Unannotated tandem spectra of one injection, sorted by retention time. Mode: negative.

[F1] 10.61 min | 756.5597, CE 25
mz=269.2482 int=5;
mz=279.2328 int=100;
mz=281.2481 int=32;
mz=283.2639 int=16;
mz=295.2641 int=44;
mz=297.2794 int=10;
mz=301.2093 int=6;
mz=307.2649 int=18;
mz=494.3269 int=5;
mz=756.5582 int=54

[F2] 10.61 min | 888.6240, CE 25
mz=152.9954 int=1;
mz=222.1521 int=1;
mz=279.2332 int=18;
mz=297.2801 int=6;
mz=301.1994 int=3;
mz=301.2431 int=3;
mz=433.2682 int=1;
mz=756.5565 int=10;
mz=804.2709 int=1;
mz=888.6224 int=100

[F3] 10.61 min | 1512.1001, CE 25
mz=79.6935 int=5;
mz=231.3145 int=6;
mz=256.1931 int=5;
mz=279.2332 int=90;
mz=283.2640 int=56;
mz=303.2315 int=13;
mz=305.2482 int=100;
mz=480.3093 int=11;
mz=742.5432 int=47;
mz=768.5581 int=58

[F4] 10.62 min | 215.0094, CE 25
mz=214.9601 int=1;
mz=215.0093 int=100;
mz=215.0480 int=1;
mz=215.0579 int=1;
mz=215.0726 int=1;
mz=215.1278 int=1

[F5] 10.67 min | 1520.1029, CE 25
mz=283.2646 int=35;
mz=303.2332 int=100;
mz=304.2362 int=15;
mz=305.2484 int=87;
mz=464.3151 int=13;
mz=750.5430 int=61;
mz=751.5431 int=9;
mz=766.5454 int=6;
mz=767.5374 int=7;
mz=768.5546 int=59

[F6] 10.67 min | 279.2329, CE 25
mz=228.9442 int=2;
mz=279.2329 int=100

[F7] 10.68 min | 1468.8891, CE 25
mz=87.0077 int=28;
mz=103.8485 int=12;
mz=301.2130 int=31;
mz=303.2336 int=13;
mz=306.0829 int=65;
mz=344.7892 int=12;
mz=585.3334 int=11;
mz=901.4033 int=10;
mz=1161.8007 int=13;
mz=1468.8928 int=100

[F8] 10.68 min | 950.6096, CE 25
mz=112.9846 int=100;
mz=128.9170 int=17;
mz=145.1258 int=16;
mz=203.0666 int=17;
mz=283.2403 int=17;
mz=301.2111 int=20;
mz=311.2960 int=33;
mz=327.2347 int=50;
mz=818.5673 int=57

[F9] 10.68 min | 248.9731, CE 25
mz=248.9113 int=1;
mz=248.9730 int=100;
mz=249.0350 int=1;
mz=249.1499 int=1

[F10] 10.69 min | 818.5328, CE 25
mz=259.2433 int=5;
mz=279.2330 int=4;
mz=280.2362 int=3;
mz=281.2470 int=5;
mz=303.2327 int=100;
mz=327.2325 int=5;
mz=446.3051 int=5;
mz=464.3146 int=16;
mz=750.5444 int=58;
mz=758.5892 int=9

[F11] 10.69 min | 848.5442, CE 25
mz=96.9588 int=3;
mz=140.0109 int=3;
mz=196.0376 int=2;
mz=259.2434 int=6;
mz=297.2797 int=37;
mz=303.2329 int=100;
mz=327.2339 int=5;
mz=494.3257 int=10;
mz=780.5557 int=66;
mz=788.6044 int=3

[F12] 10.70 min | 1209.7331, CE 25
mz=78.9579 int=21;
mz=152.9950 int=100;
mz=279.2332 int=51;
mz=303.2329 int=12;
mz=415.2258 int=21;
mz=433.2363 int=31;
mz=457.2372 int=11;
mz=695.4676 int=8;
mz=719.4642 int=17;
mz=1209.7319 int=65

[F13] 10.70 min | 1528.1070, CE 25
mz=259.2442 int=10;
mz=301.2191 int=34;
mz=303.2328 int=100;
mz=305.2502 int=6;
mz=329.2490 int=65;
mz=446.3035 int=11;
mz=464.3150 int=18;
mz=750.5444 int=75;
mz=776.5613 int=72;
mz=1513.2982 int=6

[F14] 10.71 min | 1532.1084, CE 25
mz=259.2425 int=6;
mz=297.2797 int=21;
mz=298.2825 int=5;
mz=303.2328 int=100;
mz=304.2357 int=30;
mz=464.3146 int=7;
mz=750.5446 int=21;
mz=751.5499 int=23;
mz=780.5542 int=25;
mz=781.5573 int=23

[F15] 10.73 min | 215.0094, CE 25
mz=215.0094 int=100;
mz=215.0586 int=1;
mz=215.1275 int=1

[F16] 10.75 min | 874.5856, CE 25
mz=112.9846 int=100;
mz=212.8215 int=2;
mz=255.2329 int=2;
mz=279.2329 int=16;
mz=283.2635 int=7;
mz=297.2790 int=3;
mz=329.2486 int=6;
mz=742.5372 int=6;
mz=806.5770 int=3;
mz=874.5875 int=9

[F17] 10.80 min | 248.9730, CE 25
mz=248.9729 int=100;
mz=249.0338 int=1;
mz=249.1495 int=1

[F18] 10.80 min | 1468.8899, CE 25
mz=87.0076 int=27;
mz=101.0234 int=6;
mz=154.0500 int=5;
mz=158.0452 int=13;
mz=218.0670 int=5;
mz=262.0933 int=5;
mz=306.0831 int=75;
mz=958.7204 int=5;
mz=1161.8004 int=14;
mz=1468.8904 int=100

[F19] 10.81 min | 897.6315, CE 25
mz=110.9345 int=2;
mz=112.9846 int=100;
mz=168.0414 int=3;
mz=301.2120 int=4;
mz=301.2469 int=2;
mz=303.2334 int=3;
mz=595.5341 int=2;
mz=769.6236 int=26

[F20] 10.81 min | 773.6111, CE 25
mz=255.2327 int=24;
mz=281.2485 int=100;
mz=282.2521 int=72;
mz=283.2640 int=36;
mz=284.2672 int=27;
mz=309.2800 int=45;
mz=310.2833 int=32;
mz=563.4477 int=53;
mz=606.5029 int=26;
mz=619.5100 int=32

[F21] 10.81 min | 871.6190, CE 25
mz=112.9846 int=100;
mz=297.2792 int=7;
mz=298.2836 int=3;
mz=304.2350 int=2;
mz=305.2486 int=19;
mz=306.2520 int=15;
mz=663.6115 int=3;
mz=743.6089 int=23;
mz=811.6069 int=22;
mz=825.6626 int=4

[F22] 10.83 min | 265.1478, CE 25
mz=96.9590 int=6;
mz=265.1477 int=100

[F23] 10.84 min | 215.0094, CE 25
mz=214.9607 int=1;
mz=214.9707 int=1;
mz=215.0094 int=100;
mz=215.0486 int=1;
mz=215.0576 int=1;
mz=215.1283 int=1

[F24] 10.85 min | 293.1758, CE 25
mz=193.1596 int=12;
mz=220.1468 int=21;
mz=221.1544 int=75;
mz=236.1052 int=100;
mz=236.1333 int=3;
mz=249.1856 int=6;
mz=293.1780 int=67

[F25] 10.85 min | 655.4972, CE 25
mz=187.0200 int=39;
mz=218.8454 int=38;
mz=253.2173 int=87;
mz=281.2503 int=51;
mz=301.2167 int=100;
mz=344.2458 int=44;
mz=609.5682 int=73

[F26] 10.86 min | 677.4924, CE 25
mz=301.2072 int=100;
mz=301.2482 int=28;
mz=412.4545 int=21;
mz=433.1200 int=26

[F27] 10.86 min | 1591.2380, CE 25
mz=78.9578 int=2;
mz=82.6222 int=3;
mz=168.0422 int=5;
mz=281.2486 int=8;
mz=283.2627 int=3;
mz=743.6079 int=100;
mz=772.5869 int=10;
mz=803.6256 int=3

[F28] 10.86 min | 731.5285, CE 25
mz=255.2326 int=20;
mz=267.2325 int=14;
mz=281.2490 int=100;
mz=282.2524 int=24;
mz=296.2645 int=12;
mz=301.2177 int=22;
mz=303.2317 int=62;
mz=329.2488 int=15;
mz=685.4526 int=14;
mz=685.5775 int=71

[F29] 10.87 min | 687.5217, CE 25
mz=109.8482 int=35;
mz=146.0450 int=43;
mz=159.0836 int=77;
mz=281.2490 int=100;
mz=301.2053 int=60;
mz=301.2379 int=45;
mz=411.9159 int=37;
mz=641.5739 int=83

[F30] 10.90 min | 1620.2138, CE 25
mz=85.8422 int=4;
mz=281.2485 int=82;
mz=283.2640 int=27;
mz=301.2098 int=2;
mz=508.3421 int=5;
mz=772.5864 int=100;
mz=832.6080 int=5

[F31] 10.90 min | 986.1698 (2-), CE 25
mz=152.9948 int=35;
mz=174.9554 int=9;
mz=226.5433 int=9;
mz=279.2328 int=100;
mz=280.2375 int=16;
mz=281.2478 int=30;
mz=283.2645 int=13;
mz=415.2264 int=13;
mz=772.5831 int=14;
mz=905.5058 int=8

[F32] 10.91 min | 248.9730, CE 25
mz=248.9110 int=1;
mz=248.9730 int=100;
mz=249.0341 int=1;
mz=249.1493 int=1

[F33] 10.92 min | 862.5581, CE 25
mz=140.0106 int=2;
mz=283.2640 int=37;
mz=287.2744 int=3;
mz=301.2298 int=5;
mz=331.2642 int=100;
mz=480.3102 int=8;
mz=794.5716 int=59;
mz=802.6564 int=11;
mz=862.5630 int=3

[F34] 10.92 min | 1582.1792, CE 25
mz=88.2851 int=3;
mz=140.0114 int=2;
mz=279.2322 int=2;
mz=283.2641 int=35;
mz=301.2151 int=3;
mz=331.2168 int=2;
mz=331.2642 int=100;
mz=331.3112 int=2;
mz=480.3105 int=8;
mz=794.5718 int=82

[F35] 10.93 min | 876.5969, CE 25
mz=152.9946 int=5;
mz=281.2485 int=100;
mz=283.2647 int=38;
mz=301.2321 int=5;
mz=419.2571 int=5;
mz=480.3089 int=7;
mz=744.5551 int=61;
mz=786.5673 int=5;
mz=816.5670 int=6;
mz=876.6044 int=94

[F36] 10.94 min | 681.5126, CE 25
mz=82.9693 int=22;
mz=253.2168 int=62;
mz=281.2483 int=80;
mz=301.2201 int=100;
mz=561.4085 int=23;
mz=566.0192 int=21

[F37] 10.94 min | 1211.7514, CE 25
mz=78.9578 int=21;
mz=152.9950 int=100;
mz=279.2327 int=47;
mz=305.2477 int=13;
mz=415.2249 int=19;
mz=433.2360 int=27;
mz=459.2512 int=14;
mz=695.4658 int=11;
mz=721.4814 int=16;
mz=1211.7515 int=51

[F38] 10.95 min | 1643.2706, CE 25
mz=78.9579 int=5;
mz=88.5153 int=5;
mz=168.0414 int=11;
mz=281.2476 int=11;
mz=283.2635 int=5;
mz=772.5887 int=5;
mz=773.5870 int=8;
mz=795.6385 int=100;
mz=796.4714 int=3;
mz=796.6424 int=100

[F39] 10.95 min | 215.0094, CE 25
mz=214.9608 int=1;
mz=214.9704 int=1;
mz=215.0093 int=100;
mz=215.0585 int=1;
mz=215.1275 int=1

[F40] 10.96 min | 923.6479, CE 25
mz=112.9846 int=100;
mz=152.9952 int=2;
mz=301.2296 int=2;
mz=795.6381 int=24

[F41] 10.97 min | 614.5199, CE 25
mz=109.9691 int=72;
mz=168.0571 int=100;
mz=254.2491 int=93;
mz=568.5135 int=95

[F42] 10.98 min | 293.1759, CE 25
mz=96.9588 int=3;
mz=192.1154 int=2;
mz=193.1590 int=11;
mz=220.1464 int=17;
mz=221.1544 int=70;
mz=236.0774 int=2;
mz=236.1051 int=100;
mz=236.1334 int=2;
mz=249.1852 int=7;
mz=293.1781 int=62

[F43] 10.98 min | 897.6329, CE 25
mz=112.9846 int=100;
mz=168.0439 int=2;
mz=229.8143 int=3;
mz=303.2316 int=3;
mz=769.6230 int=21

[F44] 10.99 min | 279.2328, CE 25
mz=96.9583 int=1;
mz=279.2328 int=100

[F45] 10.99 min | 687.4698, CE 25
mz=80.9670 int=4;
mz=152.9573 int=4;
mz=159.0840 int=100;
mz=274.1299 int=4;
mz=281.2502 int=7;
mz=283.2637 int=18

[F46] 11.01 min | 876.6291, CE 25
mz=152.9949 int=2;
mz=279.2325 int=2;
mz=281.2485 int=19;
mz=283.2659 int=6;
mz=327.2336 int=2;
mz=419.2589 int=1;
mz=744.5571 int=10;
mz=786.5673 int=2;
mz=816.5535 int=2;
mz=876.6224 int=100

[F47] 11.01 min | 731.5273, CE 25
mz=212.9198 int=87;
mz=255.2334 int=62;
mz=268.2388 int=32;
mz=269.2478 int=35;
mz=279.2322 int=100;
mz=280.2363 int=61;
mz=281.2464 int=99;
mz=282.2506 int=67;
mz=301.2217 int=41;
mz=686.4069 int=36

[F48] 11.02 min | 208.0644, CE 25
mz=79.9560 int=1;
mz=208.0643 int=100

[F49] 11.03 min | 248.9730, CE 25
mz=112.9845 int=1;
mz=248.9729 int=100

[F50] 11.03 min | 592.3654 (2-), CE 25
mz=152.9950 int=31;
mz=279.2328 int=100;
mz=280.2360 int=10;
mz=415.2259 int=12;
mz=461.2501 int=2;
mz=592.3642 int=3;
mz=905.4993 int=4

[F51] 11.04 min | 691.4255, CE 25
mz=99.9246 int=7;
mz=115.9197 int=35;
mz=116.9280 int=6;
mz=154.9435 int=4;
mz=355.1072 int=3;
mz=355.1581 int=100;
mz=379.1584 int=13;
mz=411.1846 int=5;
mz=645.5317 int=4;
mz=691.4208 int=26

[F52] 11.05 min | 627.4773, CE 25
mz=129.1395 int=42;
mz=137.9525 int=40;
mz=150.8618 int=36;
mz=165.9620 int=42;
mz=301.2155 int=100;
mz=399.4909 int=44;
mz=618.1135 int=41

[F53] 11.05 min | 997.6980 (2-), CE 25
mz=152.9949 int=38;
mz=168.0429 int=7;
mz=279.2329 int=100;
mz=280.2365 int=20;
mz=415.2261 int=17;
mz=447.2520 int=12;
mz=709.4811 int=6;
mz=795.6392 int=52;
mz=796.6425 int=35;
mz=905.4932 int=9

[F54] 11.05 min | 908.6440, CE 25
mz=100.9604 int=3;
mz=283.2637 int=2;
mz=301.2241 int=3;
mz=303.2328 int=16;
mz=304.2380 int=2;
mz=329.2491 int=4;
mz=337.3108 int=6;
mz=357.2799 int=4;
mz=848.6196 int=15;
mz=908.6531 int=100

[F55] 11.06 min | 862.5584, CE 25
mz=152.9960 int=7;
mz=253.2178 int=6;
mz=279.2336 int=15;
mz=283.2639 int=35;
mz=301.2218 int=10;
mz=303.2329 int=55;
mz=311.2950 int=25;
mz=331.2642 int=96;
mz=794.5705 int=100;
mz=802.6424 int=14

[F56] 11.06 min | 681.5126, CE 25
mz=255.2335 int=44;
mz=279.2326 int=100;
mz=301.2050 int=13;
mz=301.2393 int=14;
mz=616.3863 int=8

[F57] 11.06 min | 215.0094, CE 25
mz=214.9598 int=1;
mz=215.0093 int=100;
mz=215.0481 int=1;
mz=215.0574 int=1;
mz=215.1278 int=1

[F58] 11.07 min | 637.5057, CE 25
mz=87.1243 int=7;
mz=238.0580 int=6;
mz=249.9088 int=6;
mz=301.2406 int=8;
mz=591.5557 int=100

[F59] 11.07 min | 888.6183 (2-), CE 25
mz=152.9950 int=32;
mz=279.2328 int=100;
mz=280.2361 int=21;
mz=415.2258 int=16;
mz=416.2291 int=4;
mz=461.2500 int=5;
mz=592.3638 int=11;
mz=592.8661 int=18;
mz=905.4964 int=6;
mz=906.5010 int=5

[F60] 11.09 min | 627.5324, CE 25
mz=301.2151 int=100;
mz=320.1075 int=40;
mz=325.9461 int=36;
mz=627.5253 int=96

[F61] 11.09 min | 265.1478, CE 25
mz=96.9590 int=6;
mz=265.1477 int=100

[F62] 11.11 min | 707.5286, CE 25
mz=117.0354 int=5;
mz=168.0434 int=5;
mz=279.2328 int=100;
mz=280.2366 int=5;
mz=281.2482 int=75;
mz=301.2044 int=6;
mz=301.2367 int=9;
mz=399.2906 int=6;
mz=441.6898 int=5;
mz=612.9833 int=5

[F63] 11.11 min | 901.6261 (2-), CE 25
mz=152.9949 int=29;
mz=279.2327 int=100;
mz=280.2361 int=18;
mz=415.2254 int=15;
mz=416.2299 int=4;
mz=461.2488 int=4;
mz=592.3643 int=14;
mz=592.8661 int=16;
mz=905.4957 int=6;
mz=906.4997 int=4

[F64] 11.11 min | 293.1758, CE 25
mz=193.1591 int=10;
mz=220.1464 int=18;
mz=221.1542 int=72;
mz=236.1050 int=100;
mz=249.1860 int=7;
mz=293.1775 int=57

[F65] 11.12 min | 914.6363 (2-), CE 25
mz=152.9951 int=57;
mz=279.2326 int=100;
mz=280.2367 int=21;
mz=305.2483 int=64;
mz=306.2507 int=14;
mz=415.2263 int=19;
mz=474.2593 int=5;
mz=605.3728 int=19;
mz=605.8727 int=23;
mz=931.5112 int=4

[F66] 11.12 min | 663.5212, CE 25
mz=109.8712 int=28;
mz=212.2403 int=25;
mz=301.2217 int=100;
mz=304.0330 int=30

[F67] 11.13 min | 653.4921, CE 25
mz=87.0074 int=35;
mz=88.0026 int=100;
mz=144.9020 int=27;
mz=255.2342 int=34;
mz=301.2003 int=39;
mz=301.2365 int=48;
mz=374.3193 int=32;
mz=635.5407 int=63

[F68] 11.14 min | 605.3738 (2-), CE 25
mz=152.9949 int=54;
mz=279.2328 int=100;
mz=280.2369 int=12;
mz=305.2484 int=52;
mz=306.2521 int=3;
mz=415.2262 int=13;
mz=441.2405 int=3;
mz=461.2485 int=3;
mz=605.3784 int=5;
mz=931.5040 int=5

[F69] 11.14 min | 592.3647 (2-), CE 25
mz=78.9579 int=2;
mz=152.9950 int=33;
mz=279.2329 int=100;
mz=280.2363 int=11;
mz=415.2254 int=13;
mz=461.2482 int=3;
mz=592.3646 int=4;
mz=905.4987 int=3

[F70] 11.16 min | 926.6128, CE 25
mz=110.9398 int=4;
mz=112.9846 int=100;
mz=152.9955 int=21;
mz=279.2328 int=34;
mz=281.2491 int=10;
mz=301.2172 int=15;
mz=303.2326 int=18;
mz=311.2947 int=6;
mz=327.2337 int=8;
mz=926.6202 int=18

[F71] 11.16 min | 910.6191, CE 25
mz=96.9591 int=4;
mz=122.0005 int=4;
mz=279.2322 int=6;
mz=331.2642 int=100;
mz=403.2640 int=14;
mz=446.3022 int=4;
mz=464.3160 int=8;
mz=778.5744 int=60;
mz=850.6206 int=13;
mz=910.6210 int=62

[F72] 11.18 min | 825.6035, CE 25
mz=167.0339 int=5;
mz=182.0579 int=8;
mz=219.0656 int=7;
mz=234.0895 int=6;
mz=279.2315 int=3;
mz=287.1288 int=6;
mz=761.5515 int=5;
mz=793.5791 int=36;
mz=810.5811 int=29;
mz=825.6044 int=100

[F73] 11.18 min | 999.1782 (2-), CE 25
mz=152.9951 int=28;
mz=279.2327 int=100;
mz=280.2373 int=20;
mz=311.2977 int=8;
mz=415.2271 int=16;
mz=447.2535 int=6;
mz=592.8696 int=7;
mz=798.6024 int=7;
mz=799.6097 int=7;
mz=999.1844 int=7

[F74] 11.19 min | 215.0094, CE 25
mz=215.0093 int=100;
mz=215.0484 int=1;
mz=215.0585 int=1;
mz=215.1277 int=1

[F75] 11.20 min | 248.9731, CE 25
mz=112.9846 int=2;
mz=248.9729 int=100

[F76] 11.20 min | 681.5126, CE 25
mz=138.9323 int=11;
mz=144.9019 int=12;
mz=168.0583 int=11;
mz=255.2329 int=46;
mz=279.2322 int=100;
mz=301.2342 int=32;
mz=460.5309 int=14;
mz=625.6047 int=14

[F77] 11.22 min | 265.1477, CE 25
mz=96.9590 int=6;
mz=265.1477 int=100

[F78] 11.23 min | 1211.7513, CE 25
mz=78.9579 int=23;
mz=152.9949 int=100;
mz=279.2328 int=61;
mz=305.2486 int=17;
mz=415.2255 int=22;
mz=433.2360 int=36;
mz=459.2527 int=12;
mz=695.4635 int=7;
mz=721.4806 int=17;
mz=1211.7500 int=52

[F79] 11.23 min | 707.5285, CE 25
mz=117.0351 int=8;
mz=279.2331 int=100;
mz=281.2484 int=78;
mz=301.1998 int=11;
mz=301.2337 int=11;
mz=661.6068 int=11;
mz=682.7782 int=8

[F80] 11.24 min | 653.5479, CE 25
mz=110.9393 int=15;
mz=110.9474 int=11;
mz=244.7562 int=11;
mz=301.2385 int=36;
mz=653.5483 int=100

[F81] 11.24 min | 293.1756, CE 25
mz=193.1595 int=13;
mz=220.1464 int=17;
mz=221.1543 int=75;
mz=236.1051 int=100;
mz=249.1859 int=7;
mz=293.1778 int=73

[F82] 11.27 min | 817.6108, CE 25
mz=168.0427 int=9;
mz=279.2327 int=3;
mz=301.2299 int=3;
mz=757.6235 int=100

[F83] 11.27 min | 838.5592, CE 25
mz=279.2332 int=15;
mz=281.2488 int=40;
mz=283.2646 int=20;
mz=307.2660 int=18;
mz=309.2797 int=100;
mz=331.2644 int=10;
mz=419.2572 int=10;
mz=751.5228 int=19;
mz=770.5706 int=89;
mz=838.5635 int=11

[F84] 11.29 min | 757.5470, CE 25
mz=139.0057 int=29;
mz=168.0420 int=37;
mz=279.2325 int=100;
mz=280.2361 int=69;
mz=281.2491 int=88;
mz=293.2478 int=27;
mz=297.2765 int=21;
mz=301.2070 int=38;
mz=301.2419 int=28;
mz=329.2446 int=30

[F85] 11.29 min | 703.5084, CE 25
mz=76.2704 int=41;
mz=78.6698 int=47;
mz=118.4249 int=46;
mz=220.3647 int=43;
mz=301.2095 int=100;
mz=315.4531 int=46;
mz=369.0238 int=49

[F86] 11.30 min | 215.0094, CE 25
mz=214.9599 int=1;
mz=215.0093 int=100;
mz=215.0482 int=1;
mz=215.0574 int=1;
mz=215.1286 int=1

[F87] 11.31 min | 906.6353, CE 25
mz=283.2644 int=1;
mz=307.2656 int=2;
mz=770.5712 int=2;
mz=906.6349 int=100

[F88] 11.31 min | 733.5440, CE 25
mz=144.8987 int=32;
mz=168.0459 int=32;
mz=215.7649 int=37;
mz=279.2332 int=79;
mz=301.2274 int=100;
mz=307.2647 int=46;
mz=393.2408 int=30

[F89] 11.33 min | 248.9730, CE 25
mz=112.9847 int=1;
mz=248.9729 int=100

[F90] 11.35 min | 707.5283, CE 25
mz=89.9410 int=13;
mz=110.9413 int=13;
mz=117.0351 int=15;
mz=255.2323 int=14;
mz=279.2329 int=100;
mz=281.2479 int=68;
mz=301.2209 int=16;
mz=305.2486 int=18;
mz=548.2678 int=15;
mz=661.5979 int=16

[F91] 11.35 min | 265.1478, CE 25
mz=96.9590 int=6;
mz=265.1477 int=100

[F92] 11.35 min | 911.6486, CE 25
mz=112.9846 int=100;
mz=305.2481 int=3;
mz=783.6384 int=22;
mz=851.6333 int=4

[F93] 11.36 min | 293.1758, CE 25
mz=193.1590 int=13;
mz=220.1464 int=16;
mz=221.1543 int=66;
mz=236.0769 int=3;
mz=236.1050 int=100;
mz=249.1852 int=6;
mz=293.1776 int=55

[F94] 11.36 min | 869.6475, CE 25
mz=112.9848 int=16;
mz=215.7510 int=8;
mz=231.0427 int=9;
mz=301.2163 int=40;
mz=331.2651 int=40;
mz=332.2688 int=45;
mz=352.3988 int=9;
mz=809.6313 int=100

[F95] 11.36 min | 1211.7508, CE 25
mz=78.9579 int=22;
mz=152.9950 int=100;
mz=279.2329 int=52;
mz=305.2489 int=17;
mz=415.2262 int=25;
mz=433.2365 int=34;
mz=459.2525 int=9;
mz=695.4689 int=9;
mz=721.4838 int=18;
mz=1211.7483 int=64

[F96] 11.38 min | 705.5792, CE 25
mz=112.9845 int=100;
mz=158.0968 int=16;
mz=251.2066 int=18;
mz=301.2064 int=52;
mz=349.8706 int=16;
mz=353.2023 int=18;
mz=461.8589 int=23;
mz=563.7648 int=19;
mz=563.8699 int=19;
mz=623.8116 int=19

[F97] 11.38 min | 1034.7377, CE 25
mz=89.0233 int=14;
mz=101.0232 int=17;
mz=113.0234 int=10;
mz=143.0344 int=10;
mz=161.0451 int=18;
mz=179.0553 int=22;
mz=301.2215 int=11;
mz=420.3855 int=12;
mz=664.6230 int=10;
mz=988.7328 int=100

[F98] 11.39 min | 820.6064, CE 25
mz=168.0423 int=8;
mz=255.2325 int=33;
mz=269.2487 int=16;
mz=283.2640 int=18;
mz=297.2797 int=22;
mz=303.2329 int=31;
mz=337.3114 int=13;
mz=357.2800 int=11;
mz=759.6288 int=11;
mz=760.6252 int=100

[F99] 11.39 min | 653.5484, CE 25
mz=87.6493 int=53;
mz=98.1633 int=48;
mz=231.3111 int=100;
mz=250.0269 int=61;
mz=277.2801 int=57;
mz=297.2855 int=49

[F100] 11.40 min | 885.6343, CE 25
mz=112.9847 int=100;
mz=241.0119 int=5;
mz=283.2641 int=8;
mz=303.2335 int=7;
mz=305.2487 int=25;
mz=306.2521 int=16;
mz=311.2959 int=9;
mz=312.2997 int=5;
mz=757.6234 int=23;
mz=825.6213 int=25

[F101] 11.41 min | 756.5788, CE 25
mz=76.8759 int=3;
mz=112.9846 int=100;
mz=139.0050 int=4;
mz=279.2340 int=31;
mz=297.2800 int=9;
mz=301.2043 int=6;
mz=306.2528 int=4;
mz=724.3807 int=4;
mz=740.4084 int=4;
mz=756.5778 int=16

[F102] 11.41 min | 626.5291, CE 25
mz=178.1053 int=83;
mz=203.8327 int=88;
mz=217.9521 int=94;
mz=301.2328 int=97;
mz=309.9632 int=100;
mz=325.0024 int=79;
mz=543.7136 int=98

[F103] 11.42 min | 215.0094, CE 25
mz=214.9606 int=1;
mz=215.0093 int=100;
mz=215.0487 int=1;
mz=215.0583 int=1;
mz=215.1273 int=1

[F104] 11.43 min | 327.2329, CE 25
mz=75.0081 int=12;
mz=283.2435 int=73;
mz=327.2304 int=100

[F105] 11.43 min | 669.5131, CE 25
mz=110.9476 int=43;
mz=122.3007 int=40;
mz=212.3258 int=41;
mz=301.2187 int=100;
mz=612.0219 int=38

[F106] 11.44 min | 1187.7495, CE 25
mz=78.9579 int=20;
mz=152.9949 int=100;
mz=279.2328 int=49;
mz=281.2483 int=12;
mz=415.2253 int=23;
mz=433.2360 int=27;
mz=435.2509 int=17;
mz=695.4663 int=14;
mz=697.4801 int=14;
mz=1187.7490 int=59

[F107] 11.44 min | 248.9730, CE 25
mz=248.9729 int=100;
mz=249.0345 int=1;
mz=249.1494 int=1

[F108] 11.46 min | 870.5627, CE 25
mz=112.9848 int=10;
mz=168.0439 int=4;
mz=229.1952 int=5;
mz=283.2426 int=34;
mz=327.2328 int=99;
mz=474.3344 int=9;
mz=492.3459 int=29;
mz=802.5756 int=100;
mz=810.4757 int=3;
mz=810.6569 int=47

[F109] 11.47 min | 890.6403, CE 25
mz=98.9589 int=3;
mz=98.9667 int=1;
mz=301.2367 int=1;
mz=890.6398 int=100

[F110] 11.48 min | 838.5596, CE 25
mz=279.2327 int=100;
mz=283.2633 int=12;
mz=303.2332 int=8;
mz=307.2643 int=18;
mz=311.2957 int=32;
mz=331.2623 int=9;
mz=508.3404 int=8;
mz=751.5291 int=8;
mz=770.5712 int=73;
mz=838.5488 int=7

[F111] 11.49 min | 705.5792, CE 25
mz=106.9033 int=38;
mz=115.9199 int=71;
mz=228.0778 int=48;
mz=295.3589 int=42;
mz=367.1580 int=100;
mz=369.1789 int=60;
mz=381.1723 int=70;
mz=432.1102 int=42;
mz=692.4807 int=43

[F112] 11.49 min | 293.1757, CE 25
mz=193.1589 int=12;
mz=220.1462 int=17;
mz=221.1542 int=68;
mz=236.0770 int=2;
mz=236.1050 int=100;
mz=249.1852 int=7;
mz=293.1775 int=52

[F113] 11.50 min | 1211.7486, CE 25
mz=78.9579 int=24;
mz=152.9949 int=100;
mz=279.2326 int=49;
mz=305.2491 int=13;
mz=415.2232 int=20;
mz=433.2356 int=30;
mz=459.2529 int=10;
mz=695.4669 int=7;
mz=721.4808 int=15;
mz=1211.7474 int=79

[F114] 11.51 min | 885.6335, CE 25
mz=112.9846 int=100;
mz=241.0103 int=12;
mz=283.2643 int=16;
mz=301.2210 int=9;
mz=303.2336 int=15;
mz=305.2477 int=16;
mz=306.2527 int=11;
mz=581.3081 int=9;
mz=757.6213 int=22;
mz=825.6173 int=28

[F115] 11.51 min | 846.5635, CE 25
mz=281.2484 int=49;
mz=283.2650 int=5;
mz=295.2644 int=13;
mz=297.2798 int=17;
mz=331.2640 int=100;
mz=446.3033 int=4;
mz=464.3146 int=12;
mz=522.3566 int=4;
mz=778.5757 int=55;
mz=786.6081 int=44

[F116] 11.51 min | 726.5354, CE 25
mz=99.9246 int=3;
mz=100.9323 int=8;
mz=115.9197 int=100;
mz=116.9273 int=3;
mz=158.9747 int=78;
mz=279.2321 int=12;
mz=301.2417 int=5;
mz=410.8604 int=3;
mz=594.3845 int=3;
mz=726.5311 int=4

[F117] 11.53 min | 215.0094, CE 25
mz=214.9606 int=1;
mz=215.0092 int=100;
mz=215.0574 int=1;
mz=215.1278 int=1

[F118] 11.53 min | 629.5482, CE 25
mz=99.0491 int=38;
mz=143.0889 int=47;
mz=252.7399 int=46;
mz=301.1969 int=75;
mz=301.2365 int=100

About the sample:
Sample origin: Mus musculus
Instrument: Thermo Q Exactive Plus Orbitrap
Preparation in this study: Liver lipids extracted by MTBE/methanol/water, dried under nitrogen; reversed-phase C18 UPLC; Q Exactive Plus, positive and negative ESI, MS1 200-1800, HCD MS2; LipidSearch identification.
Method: negative mode, reversed phase C18
Treatment: 24 h fasting, no NAC
Genotype: wild type
Material: liver
Sample: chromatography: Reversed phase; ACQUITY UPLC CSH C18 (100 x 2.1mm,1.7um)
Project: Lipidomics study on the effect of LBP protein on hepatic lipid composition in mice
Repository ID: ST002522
